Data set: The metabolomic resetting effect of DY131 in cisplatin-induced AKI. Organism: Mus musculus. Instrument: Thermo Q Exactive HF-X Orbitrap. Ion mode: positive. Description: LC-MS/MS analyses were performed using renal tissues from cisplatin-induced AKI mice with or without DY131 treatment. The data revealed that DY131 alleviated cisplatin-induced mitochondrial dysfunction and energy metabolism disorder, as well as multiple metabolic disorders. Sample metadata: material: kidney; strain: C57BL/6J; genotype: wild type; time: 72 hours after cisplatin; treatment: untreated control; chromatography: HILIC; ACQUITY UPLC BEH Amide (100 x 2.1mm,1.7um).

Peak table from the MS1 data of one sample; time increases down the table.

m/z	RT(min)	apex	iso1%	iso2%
241.1	0.38	1.1e4	-	-
235.1	0.38	6.3e3	-	-
271.1	0.40	2.3e5	-	-
141.1	0.40	2.8e4	-	-
445.4	0.40	2.6e4	-	-
261.1	0.40	1.3e4	-	-
420.0	0.41	3.2e5	19	-
396.1	0.41	1.8e5	-	-
379.1	0.41	1.4e5	-	-
336.0	0.41	1.8e4	-	-
354.3	0.41	9.6e3	-	-
340.1	0.43	2.8e5	-	-
107.0	0.43	8.4e4	-	-
285.1	0.43	6.7e4	-	-
355.0	0.43	2.0e4	-	-
213.2	0.43	1.8e4	-	-
204.0	0.45	1.2e5	-	-
230.1	0.45	9.5e4	21	-
160.1	0.45	6.7e3	-	-
110.1	0.46	2.5e5	-	-
351.0	0.46	2.0e5	-	-
225.2	0.46	2.6e4	-	-
185.1	0.46	1.9e4	-	-
220.1	0.46	1.1e4	-	-
175.1	0.48	1.4e5	-	-
151.1	0.48	5.0e4	-	-
308.0	0.51	3.2e5	-	-
685.2	0.51	2.8e5	-	-
744.6	0.51	1.0e5	-	-
467.3	0.51	9.6e4	-	-
455.3	0.51	5.9e4	-	-
509.4	0.51	4.4e4	-	-
307.2	0.51	3.5e4	-	-
236.1	0.51	3.0e4	-	-
503.1	0.52	2.5e5	-	-
686.6	0.52	2.4e5	-	-
708.6	0.52	2.1e5	45	-
576.5	0.52	1.6e5	35	14
263.1	0.52	1.3e5	-	-
311.2	0.52	1.3e5	-	-
846.6	0.52	9.8e4	-	-
202.0	0.52	9.7e4	-	-
282.0	0.52	9.4e4	-	-
727.6	0.52	8.3e4	-	-
182.1	0.52	7.1e4	-	-
190.1	0.52	6.7e4	-	-
264.1	0.52	6.6e4	-	-
270.0	0.52	4.6e4	-	-
225.0	0.52	3.7e4	-	-
445.4	0.54	3.1e5	-	-
341.3	0.54	1.8e5	-	-
662.6	0.54	1.5e5	-	-
165.1	0.54	1.2e5	-	-
287.2	0.54	5.4e4	-	-
161.1	0.54	4.3e4	-	-
177.2	0.54	3.7e4	-	-
383.3	0.55	2.6e5	-	-
340.2	0.55	2.4e5	-	-
644.6	0.55	2.2e5	-	-
105.1	0.55	1.6e5	-	-
113.1	0.55	6.3e4	-	-
427.3	0.55	6.1e4	-	-
285.2	0.55	5.0e4	-	-
215.1	0.55	5.0e4	-	-
244.2	0.57	2.6e5	-	-
133.1	0.57	2.4e5	-	-
350.3	0.57	2.1e5	-	-
626.6	0.57	1.8e5	-	-
209.2	0.57	1.7e5	-	-
149.1	0.57	1.5e5	-	-
250.2	0.57	8.7e4	-	-
106.1	0.57	7.6e4	-	-
159.1	0.57	7.0e4	-	-
189.1	0.57	6.5e4	-	-
403.2	0.58	3.5e5	-	-
373.1	0.58	2.6e5	-	-
109.1	0.58	1.9e5	-	-
156.1	0.58	1.8e5	-	-
172.1	0.58	1.5e5	-	-
173.1	0.58	1.4e5	-	-
421.3	0.58	1.3e5	-	-
107.1	0.58	8.8e4	-	-
844.6	0.58	7.8e4	-	-
170.1	0.58	7.7e4	-	-
592.5	0.58	7.3e4	-	-
188.1	0.58	6.8e4	-	-
118.1	0.60	3.5e5	-	-
165.9	0.60	2.7e5	-	-
95.1	0.60	1.8e5	-	-
160.1	0.60	1.6e5	-	-
293.2	0.60	1.6e5	-	-
409.3	0.61	3.4e5	-	-
74.1	0.64	3.5e5	-	-
625.5	0.67	1.6e5	-	-
140.1	0.72	2.9e5	-	-
115.0	0.72	2.1e5	-	-
167.1	0.72	7.8e4	-	-
718.6	0.73	1.3e5	-	-
217.2	0.73	1.0e5	-	-
137.0	0.73	7.6e4	-	-
